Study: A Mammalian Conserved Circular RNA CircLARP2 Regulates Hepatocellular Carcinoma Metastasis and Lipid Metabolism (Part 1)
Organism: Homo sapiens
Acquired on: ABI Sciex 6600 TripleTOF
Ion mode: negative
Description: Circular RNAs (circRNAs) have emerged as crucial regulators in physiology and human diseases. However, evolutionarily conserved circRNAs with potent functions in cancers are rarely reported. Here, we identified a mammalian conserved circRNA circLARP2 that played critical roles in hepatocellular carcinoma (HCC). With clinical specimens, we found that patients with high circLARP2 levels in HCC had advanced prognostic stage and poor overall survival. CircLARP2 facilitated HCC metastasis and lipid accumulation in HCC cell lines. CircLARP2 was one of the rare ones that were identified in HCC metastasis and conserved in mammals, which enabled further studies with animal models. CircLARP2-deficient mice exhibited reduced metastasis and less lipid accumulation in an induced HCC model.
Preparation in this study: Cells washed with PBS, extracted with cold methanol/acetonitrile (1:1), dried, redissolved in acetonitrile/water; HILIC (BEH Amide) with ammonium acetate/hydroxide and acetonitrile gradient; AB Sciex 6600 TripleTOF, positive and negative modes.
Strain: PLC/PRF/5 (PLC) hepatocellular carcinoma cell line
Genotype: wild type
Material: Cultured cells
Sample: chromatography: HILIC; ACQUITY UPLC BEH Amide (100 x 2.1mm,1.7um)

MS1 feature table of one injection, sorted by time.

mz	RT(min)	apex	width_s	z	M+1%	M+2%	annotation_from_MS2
231.062	6.71	3.5e5	3	1	7	1
275.089	6.71	2.1e4	4	-	-	-
405.163	6.72	1.5e4	4	-	-	-	C15H25N4O9-
261.072	6.74	5.1e5	3	1	5	1
147.030	6.74	4.9e4	8	-	-	-	C5H7O5-
129.019	6.74	3.2e4	10	1	6	-
331.160	6.78	1.2e4	6	1	25	-
132.030	6.78	1.2e4	9	1	6	-	C4H6NO4-
243.062	6.78	1.1e4	6	1	13	-	C9H11N2O6-
335.075	6.79	3.2e4	4	1	10	-
154.061	6.81	8.1e4	10	1	6	1
61.988	6.81	1.1e4	33	-	-	-
435.171	6.84	3.7e4	4	1	16	3	C16H27N4O10-
428.214	6.85	6.4e4	5	1	18	-
231.098	6.85	3.3e4	4	1	8	-
302.098	6.86	8.0e4	4	1	10	1	C11H16N3O7-
160.061	6.86	1.2e4	5	1	6	-
506.209	6.86	1.1e4	4	1	20	4
225.098	6.89	3.1e4	10	1	9	2	C9H13N4O3-
361.172	6.89	2.0e4	5	1	16	3	C14H25N4O7-
353.059	6.92	3.5e5	4	1	10	7
375.041	6.92	2.9e4	6	1	14	9
177.033	6.92	2.2e4	4	1	6	-
60.993	6.93	1.2e4	36	-	-	-
307.113	6.97	3.1e4	7	1	12	2	C11H19N2O8-
492.193	6.99	3.2e4	4	1	18	-
133.013	7.01	6.0e4	22	1	4	-	Malic acid, C4H6O5 [M-H]-
247.091	7.03	8.3e4	5	1	9	1
421.155	7.03	3.0e4	4	1	15	3
258.037	7.03	2.0e4	6	-	-	-
115.003	7.03	1.1e4	22	1	5	-
233.078	7.06	3.8e4	4	-	-	-
128.035	7.08	2.3e4	7	-	-	-
185.056	7.09	6.4e4	6	1	6	1
203.066	7.09	2.8e4	4	1	8	-	C7H11N2O5-
522.206	7.10	1.8e4	4	1	20	-
129.019	7.11	3.7e4	5	1	5	-
173.008	7.11	3.3e4	5	1	6	-
85.029	7.11	1.4e4	5	1	5	-
478.179	7.15	1.7e4	4	1	18	4
405.160	7.18	2.7e4	4	1	14	3	C15H25N4O9-
343.091	7.19	4.8e4	6	1	10	3	C10H20N2O9P-
405.164	7.19	2.1e4	5	1	18	4	C15H25N4O9-
448.167	7.19	1.2e4	5	1	21	7	C16H26N5O10-
260.089	7.19	1.2e4	5	1	11	-
229.083	7.20	2.2e4	4	1	10	-	C9H13N2O5-
296.036	7.21	1.5e5	7	1	8	6
283.103	7.23	1.2e4	4	1	13	-	C11H15N4O5-
243.026	7.24	1.5e5	7	1	5	-
219.060	7.24	1.6e4	4	-	-	-
604.054	7.25	2.3e4	6	1	22	-
487.060	7.25	1.8e4	3	-	-	-
540.053	7.26	5.1e5	3	1	14	-
558.066	7.26	8.0e4	2	1	15	-
96.959	7.26	7.4e4	3	-	-	-
340.992	7.26	3.4e4	3	-	-	-
563.032	7.26	1.3e4	4	-	-	-
808.121	7.26	1.1e4	4	-	-	-
79.957	7.26	1.1e4	4	-	-	-
662.101	7.27	3.4e4	7	1	29	10
422.029	7.27	1.3e4	5	-	-	-
300.039	7.28	1.9e4	5	-	-	-	C8H14NO9S-
499.016	7.30	5.9e4	3	-	-	-
578.980	7.32	1.5e4	6	1	28	-
710.033	7.32	1.4e4	7	-	-	-
333.061	7.33	2.3e5	4	1	11	5	C9H18O11P-
482.961	7.33	1.1e5	4	-	-	-
709.020	7.33	5.1e4	5	-	-	-
562.926	7.33	2.0e4	4	-	-	-
323.028	7.33	1.5e4	4	1	11	-
483.958	7.33	1.4e4	4	-	-	-
606.071	7.34	1.9e7	5	1	15	3
806.997	7.34	3.0e5	4	1	19	7
333.055	7.34	2.4e5	4	1	11	5	C9H18O11P-
1010.078	7.34	4.6e4	5	1	33	-
563.071	7.34	4.4e4	5	1	22	7
494.047	7.34	4.0e4	6	-	-	-
810.155	7.34	2.6e4	6	1	30	9
629.052	7.34	1.7e4	8	-	-	-
788.985	7.34	1.4e4	6	-	-	-
544.917	7.34	1.2e4	3	-	-	-
302.534	7.35	8.9e4	4	2	23	-
238.891	7.35	6.6e4	4	-	-	-
628.057	7.35	4.5e4	6	1	41	-
604.169	7.35	4.2e4	6	1	28	-
642.892	7.35	2.3e4	3	-	-	-
323.031	7.35	1.3e4	5	-	-	-
384.985	7.35	1.3e4	6	-	-	-
402.994	7.36	9.1e5	6	1	12	3
464.945	7.36	2.0e4	4	-	-	-
202.075	7.36	1.7e4	4	-	-	-
684.054	7.36	1.1e4	11	-	-	-
482.957	7.37	1.0e5	3	-	-	-
809.152	7.37	7.3e4	6	-	-	-
536.048	7.41	1.5e4	4	-	-	-
428.024	7.41	1.2e4	5	-	-	-
535.038	7.42	1.1e5	4	1	19	5	C14H21N2O16P2-
617.243	7.45	2.8e4	3	1	25	-
296.037	7.45	2.1e4	5	-	-	-
110.985	7.45	2.0e4	7	-	-	-
133.013	7.47	1.1e4	8	-	-	-
346.055	7.48	2.7e5	5	1	9	2
189.051	7.48	2.3e4	3	-	-	-
613.140	7.50	4.0e5	3	1	18	4
322.042	7.50	1.1e5	3	-	-	-
305.044	7.50	6.1e4	5	1	10	6
290.088	7.50	4.8e4	3	1	12	-
402.079	7.50	4.5e4	3	1	9	-
462.101	7.50	3.5e4	4	1	17	4
171.006	7.50	3.2e4	7	-	-	-
370.054	7.50	1.8e4	3	-	-	-
603.078	7.50	1.6e4	9	-	-	-
229.013	7.50	1.2e4	11	-	-	-
241.046	7.50	1.0e4	5	1	14	-
261.053	7.50	1.0e4	4	-	-	-
603.071	7.51	2.2e4	6	-	-	-
229.009	7.51	1.2e4	10	-	-	-
585.066	7.52	1.4e4	3	1	28	-
565.046	7.55	4.1e6	6	1	12	3
402.994	7.55	5.6e5	6	1	11	3
806.996	7.55	5.4e4	4	1	24	-
727.108	7.55	4.1e4	6	-	-	-	C21H33N2O22P2-
1131.104	7.55	2.2e4	3	1	31	11
727.099	7.56	3.8e4	6	-	-	-	C21H33N2O22P2-
587.030	7.56	2.0e4	8	-	-	-
709.020	7.56	1.2e4	6	-	-	-
482.958	7.58	5.5e4	5	-	-	-
604.057	7.62	5.5e4	6	1	30	-	C17H24N3O17P2-
303.082	7.62	2.9e4	5	-	-	-	C11H15N2O8-
285.074	7.62	2.2e4	4	1	15	-
323.028	7.66	6.3e4	13	-	-	-
624.085	7.66	3.9e4	8	1	23	6
346.056	7.67	5.5e4	15	1	13	3
271.056	7.67	4.0e4	3	-	-	-	C10H11N2O7-
289.067	7.67	1.6e4	3	-	-	-
323.025	7.68	6.7e4	11	-	-	-
463.168	7.68	1.1e4	3	1	24	-
647.112	7.69	1.1e4	9	1	23	9
300.048	7.71	3.6e5	9	1	6	1
601.105	7.71	1.0e5	7	1	14	4	C16H31N2O18P2-
378.025	7.71	2.0e4	9	1	17	-
503.129	7.71	1.3e4	9	-	-	-
588.073	7.72	2.9e4	5	1	18	-
446.107	7.72	2.3e4	3	-	-	-	C14H25NO13P-
354.063	7.74	1.7e4	3	-	-	-
470.047	7.76	1.1e4	7	1	14	-
560.077	7.78	2.0e4	6	1	20	-
168.991	7.78	1.3e4	8	1	6	-
449.153	7.79	5.1e4	2	1	16	-	C16H25N4O11-
259.022	7.80	5.0e4	8	1	6	-
425.080	7.82	3.9e4	4	-	-	-
468.030	7.82	2.4e4	6	-	-	-
275.087	7.83	2.7e4	5	1	11	-	C10H15N2O7-
427.015	7.83	2.6e4	4	1	19	-
621.038	7.83	2.4e4	4	1	20	9
426.023	7.85	1.6e5	9	-	-	-
166.974	7.85	7.9e4	5	1	3	-
334.957	7.85	1.4e4	6	1	7	-
563.032	7.85	1.2e4	7	1	17	-
426.020	7.86	1.8e5	7	-	-	-
261.073	7.86	4.2e4	3	1	10	-
482.102	7.87	6.7e4	4	1	17	9
582.942	7.87	2.9e4	4	1	10	-
458.949	7.87	2.4e4	4	1	9	-
329.022	7.87	1.8e4	8	1	12	7
290.966	7.88	2.3e5	4	-	-	-
229.046	7.88	1.5e4	3	-	-	-	C8H9N2O6-
184.985	7.88	1.5e4	21	-	-	-
332.108	7.88	1.2e4	4	-	-	-
389.042	7.89	1.5e4	4	-	-	-
620.051	7.90	1.4e4	4	1	24	19
577.011	7.92	3.5e4	4	1	22	-	C15H19N2O18P2-
402.994	7.94	1.6e6	8	1	9	2
480.972	7.94	1.3e4	8	-	-	-
259.020	8.00	2.2e4	7	-	-	-
579.026	8.03	4.0e6	4	1	12	3	C15H21N2O18P2-
582.042	8.03	2.1e4	5	-	-	-
387.117	8.04	2.7e4	8	1	17	-	C12H24N2O10P-
505.987	8.04	2.3e4	8	1	14	-
320.061	8.05	7.7e4	3	-	-	-	C11H14NO10-
328.049	8.05	2.2e4	3	-	-	-
236.899	8.05	1.0e4	3	-	-	-
302.051	8.06	9.7e4	3	1	13	-	C11H12NO9-
240.050	8.06	3.8e4	4	1	13	-	C10H10NO6-
652.104	8.06	2.7e4	4	-	-	-
402.011	8.08	2.3e4	9	-	-	-
194.946	8.10	2.8e4	11	-	-	-
318.859	8.10	2.0e4	5	-	-	-
78.958	8.11	3.9e5	13	-	-	-
96.969	8.11	8.1e4	16	-	-	-
176.936	8.11	5.1e4	11	-	-	-
236.902	8.11	1.2e4	5	-	-	-
62.964	8.11	1.0e4	13	-	-	-
482.958	8.13	6.3e5	4	1	7	2
390.115	8.13	2.5e4	3	1	15	5
577.012	8.13	2.2e4	7	1	19	-	C15H19N2O18P2-
376.095	8.14	1.2e4	3	1	18	-	C13H18N3O10-
620.021	8.15	1.3e4	3	1	18	-
565.047	8.16	3.2e4	8	-	-	-
300.048	8.16	1.3e4	8	1	9	-
606.073	8.18	2.1e5	8	1	15	-
686.042	8.18	1.7e4	3	1	19	-	C17H27N3O20P3-
482.101	8.18	1.1e4	6	-	-	-
611.143	8.19	9.9e4	4	1	21	12
425.079	8.20	1.0e5	13	-	-	-
554.122	8.20	5.0e4	5	1	22	10
368.060	8.21	1.4e4	13	1	16	15	C11H18N3O7S2-
350.101	8.21	1.4e4	17	1	18	7
191.019	8.25	4.0e5	25	1	5	1	Citric acid, C6H8O7 [M-H]-
111.008	8.25	4.2e4	20	1	5	1
280.035	8.25	2.7e4	15	1	6	7
173.009	8.25	1.5e4	24	-	-	-
242.079	8.29	6.3e4	13	1	8	-	C7H17NO6P-
168.042	8.32	1.6e5	13	1	3	-
182.058	8.33	1.3e4	18	-	-	-
606.074	8.58	5.8e4	13	-	-	-
294.993	8.78	1.1e4	38	-	-	-
60.993	9.27	1.9e4	103	-	-	-
76.970	10.36	2.9e4	52	-	-	-
146.965	11.62	1.1e4	36	-	-	-
